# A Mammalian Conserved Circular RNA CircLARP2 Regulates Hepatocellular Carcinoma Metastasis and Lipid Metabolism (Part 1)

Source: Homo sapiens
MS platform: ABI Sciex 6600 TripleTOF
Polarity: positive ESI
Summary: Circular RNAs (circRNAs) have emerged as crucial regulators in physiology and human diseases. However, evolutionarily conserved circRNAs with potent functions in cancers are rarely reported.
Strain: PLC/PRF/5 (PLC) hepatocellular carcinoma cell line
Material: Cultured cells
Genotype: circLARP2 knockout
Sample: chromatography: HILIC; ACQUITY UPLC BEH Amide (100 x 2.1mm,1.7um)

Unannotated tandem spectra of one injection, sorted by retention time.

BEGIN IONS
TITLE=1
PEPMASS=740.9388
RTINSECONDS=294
193.996 36
234.908 7
291.979 51
332.901 8
349.034 56
389.955 82
447.012 100
487.912 3
487.940 3
544.995 11
END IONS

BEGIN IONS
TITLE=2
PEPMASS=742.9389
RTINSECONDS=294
193.998 59
195.005 7
196.003 45
234.917 17
291.972 68
293.983 62
332.888 10
334.886 14
349.037 90
350.038 7
351.035 43
389.944 88
390.938 7
391.955 80
392.000 7
429.908 7
447.015 92
448.002 7
449.011 100
486.959 7
487.940 7
489.919 7
489.941 7
489.966 7
544.995 10
546.962 7
546.978 14
547.024 7
END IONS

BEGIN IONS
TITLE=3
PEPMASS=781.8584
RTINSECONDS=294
193.996 9
234.923 17
291.969 24
332.888 29
389.952 100
430.864 4
431.037 4
487.927 38
488.079 3
528.855 5
585.915 21
END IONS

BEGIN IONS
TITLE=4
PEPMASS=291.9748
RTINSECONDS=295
94.933 6
136.944 9
194.000 100
END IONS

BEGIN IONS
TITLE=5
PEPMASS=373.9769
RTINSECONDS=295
136.941 6
178.024 13
193.996 100
END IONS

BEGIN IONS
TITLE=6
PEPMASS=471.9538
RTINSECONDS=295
136.942 8
178.025 6
193.998 100
END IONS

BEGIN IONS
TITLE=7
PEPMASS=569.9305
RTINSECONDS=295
136.939 14
193.996 100
218.939 4
234.908 8
276.010 11
291.977 13
373.972 8
END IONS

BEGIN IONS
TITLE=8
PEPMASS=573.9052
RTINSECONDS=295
136.942 5
138.944 3
176.878 5
178.881 3
193.998 20
195.996 18
197.992 5
234.915 3
236.920 5
278.008 7
279.965 12
293.961 5
295.947 100
377.950 24
475.955 3
END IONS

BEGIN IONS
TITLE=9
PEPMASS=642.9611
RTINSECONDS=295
194.000 100
234.921 6
291.979 38
349.032 45
389.952 13
447.000 10
END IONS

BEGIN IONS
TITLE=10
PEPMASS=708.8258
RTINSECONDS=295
136.939 11
193.996 8
218.944 17
234.919 62
276.006 4
295.950 6
297.943 4
316.920 100
332.894 96
373.964 4
393.916 5
414.897 42
415.071 4
430.859 4
430.879 4
431.034 7
451.008 4
452.971 7
512.859 12
550.962 6
END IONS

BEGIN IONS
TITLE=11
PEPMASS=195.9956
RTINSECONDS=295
40.964 100
END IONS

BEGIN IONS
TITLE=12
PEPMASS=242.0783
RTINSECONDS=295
58.065 100
END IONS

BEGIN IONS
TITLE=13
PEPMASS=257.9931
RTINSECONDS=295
258.002 100
END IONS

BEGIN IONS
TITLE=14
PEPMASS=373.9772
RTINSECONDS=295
136.939 10
178.027 15
194.000 100
END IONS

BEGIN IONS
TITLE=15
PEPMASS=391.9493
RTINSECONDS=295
40.962 14
94.927 3
136.941 13
138.936 13
193.994 100
195.005 3
195.996 100
END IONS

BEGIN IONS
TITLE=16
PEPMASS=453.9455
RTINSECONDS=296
257.995 100
295.952 87
END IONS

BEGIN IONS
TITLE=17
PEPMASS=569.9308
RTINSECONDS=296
136.939 8
193.998 100
218.942 3
234.917 6
275.999 7
291.977 11
373.969 6
END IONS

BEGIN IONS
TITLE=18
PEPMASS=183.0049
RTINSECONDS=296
40.962 9
55.054 4
57.032 4
65.033 4
65.040 13
66.040 9
66.047 9
69.034 4
77.035 17
77.044 9
78.039 13
83.047 4
84.913 38
91.055 37
92.058 100
95.041 4
95.052 17
96.051 50
96.063 9
98.988 4
104.054 4
108.061 9
119.043 17
120.054 56
123.042 17
124.051 30
137.080 28
148.041 9
END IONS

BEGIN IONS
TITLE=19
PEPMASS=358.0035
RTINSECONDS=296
136.942 7
178.020 33
193.998 100
257.999 3
259.983 3
260.003 7
295.940 3
297.962 10
END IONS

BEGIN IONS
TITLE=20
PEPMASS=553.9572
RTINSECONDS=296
136.937 10
178.024 6
193.996 100
218.950 5
275.999 12
291.979 3
357.991 4
END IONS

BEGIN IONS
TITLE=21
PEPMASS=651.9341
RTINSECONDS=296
136.939 13
178.024 6
193.994 100
218.944 15
234.917 13
276.001 26
291.974 34
297.947 4
300.946 7
316.910 15
358.004 44
373.980 82
389.946 7
456.000 5
END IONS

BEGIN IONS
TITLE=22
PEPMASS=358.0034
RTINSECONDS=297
85.029 6
136.941 15
178.027 35
194.000 100
297.952 4
END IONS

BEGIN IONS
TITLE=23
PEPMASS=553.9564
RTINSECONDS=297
136.942 15
178.027 8
193.996 100
218.948 6
226.110 3
276.006 11
291.984 5
357.999 6
373.980 5
END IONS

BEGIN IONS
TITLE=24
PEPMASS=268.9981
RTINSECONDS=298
104.992 100
END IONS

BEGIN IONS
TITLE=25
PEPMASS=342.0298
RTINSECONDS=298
40.960 5
104.986 7
162.044 24
178.026 100
281.965 4
END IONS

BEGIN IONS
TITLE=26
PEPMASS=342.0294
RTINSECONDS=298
40.961 4
120.968 4
162.048 21
178.026 100
END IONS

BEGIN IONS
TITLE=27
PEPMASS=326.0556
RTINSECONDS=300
162.048 100
END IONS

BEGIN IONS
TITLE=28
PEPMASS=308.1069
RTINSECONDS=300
104.989 3
107.016 7
141.989 7
144.100 3
166.089 3
167.028 100
226.047 50
226.094 5
248.027 13
END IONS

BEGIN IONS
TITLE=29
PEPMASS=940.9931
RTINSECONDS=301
268.994 5
284.972 10
366.967 4
433.000 13
448.982 45
515.007 34
530.985 100
597.010 19
612.985 81
679.013 17
694.990 45
761.037 6
776.982 19
843.014 3
843.046 7
858.984 8
END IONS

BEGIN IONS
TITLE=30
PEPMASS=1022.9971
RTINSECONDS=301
284.972 4
433.000 6
448.991 11
514.997 19
530.988 67
597.010 13
612.974 30
679.005 29
694.994 100
761.010 12
776.986 35
843.006 13
859.009 55
925.045 4
940.995 8
941.043 6
END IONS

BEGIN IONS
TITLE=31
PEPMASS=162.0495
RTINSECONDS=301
56.050 67
84.040 100
130.038 33
END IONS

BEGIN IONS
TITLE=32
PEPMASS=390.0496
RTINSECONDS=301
167.030 47
226.045 100
226.100 7
248.027 21
END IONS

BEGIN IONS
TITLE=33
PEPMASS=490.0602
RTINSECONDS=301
162.046 100
186.995 4
244.044 6
326.058 8
END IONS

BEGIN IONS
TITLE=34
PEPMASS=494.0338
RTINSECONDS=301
104.994 9
128.951 9
144.929 6
162.059 6
163.057 3
167.028 9
186.989 9
187.001 22
202.958 3
226.045 6
226.058 6
226.094 6
227.120 3
247.270 3
248.020 100
249.033 3
269.003 12
270.004 6
292.946 6
292.960 12
292.977 6
308.926 3
326.076 3
328.998 3
330.024 48
374.960 3
412.032 12
412.052 9
END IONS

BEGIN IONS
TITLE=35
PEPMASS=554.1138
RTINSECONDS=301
167.032 43
226.058 8
226.100 100
248.025 18
268.994 4
308.104 9
330.024 42
412.040 41
494.047 4
END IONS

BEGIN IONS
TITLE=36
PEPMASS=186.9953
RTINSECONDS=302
104.991 100
END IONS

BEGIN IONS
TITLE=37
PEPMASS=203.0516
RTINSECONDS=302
104.989 100
END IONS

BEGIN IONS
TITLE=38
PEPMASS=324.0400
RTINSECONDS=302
160.033 100
END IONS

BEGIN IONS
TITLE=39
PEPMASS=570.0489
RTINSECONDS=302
160.035 72
242.039 11
242.079 8
268.987 5
269.001 8
324.042 100
END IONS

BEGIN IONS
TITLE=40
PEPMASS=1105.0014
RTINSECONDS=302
268.998 4
366.959 4
433.003 11
448.967 10
515.007 12
515.036 8
530.994 24
596.999 11
612.981 44
679.002 16
694.964 38
695.001 48
761.002 26
776.998 100
843.046 49
858.980 75
874.964 4
925.003 19
925.041 17
925.101 4
941.013 71
1007.024 11
1007.077 6
1022.980 15
1023.029 15
1023.096 6
1089.048 4
1104.998 10
END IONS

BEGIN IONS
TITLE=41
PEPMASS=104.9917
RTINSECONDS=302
64.014 100
END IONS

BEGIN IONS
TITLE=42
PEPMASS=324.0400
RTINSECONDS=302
160.035 100
END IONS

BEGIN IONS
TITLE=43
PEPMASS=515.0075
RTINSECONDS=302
104.991 20
186.995 98
268.998 100
END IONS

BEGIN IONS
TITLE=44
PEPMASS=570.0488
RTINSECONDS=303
104.991 5
160.033 71
186.997 9
242.039 13
269.003 10
324.042 100
END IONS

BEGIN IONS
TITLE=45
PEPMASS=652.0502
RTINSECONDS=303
160.033 18
268.989 5
324.042 100
406.046 4
488.055 6
END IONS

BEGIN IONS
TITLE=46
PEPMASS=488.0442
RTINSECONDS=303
104.992 9
160.033 100
186.995 4
242.042 5
324.037 6
END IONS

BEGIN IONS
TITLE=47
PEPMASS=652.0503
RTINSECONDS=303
160.033 16
242.039 4
269.001 4
324.044 100
488.040 6
END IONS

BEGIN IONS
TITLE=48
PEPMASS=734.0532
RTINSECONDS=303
160.031 4
268.996 13
324.039 100
406.032 12
433.000 8
488.046 48
570.059 22
END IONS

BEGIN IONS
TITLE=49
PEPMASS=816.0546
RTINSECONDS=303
160.031 7
187.001 3
269.003 10
324.042 100
351.004 6
406.029 8
433.003 15
488.052 80
515.007 12
570.056 91
597.013 4
652.053 11
679.005 3
END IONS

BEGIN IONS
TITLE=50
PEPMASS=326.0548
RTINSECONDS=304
160.037 10
161.035 4
162.048 100
END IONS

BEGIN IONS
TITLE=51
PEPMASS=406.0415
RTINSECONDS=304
104.989 10
160.033 100
END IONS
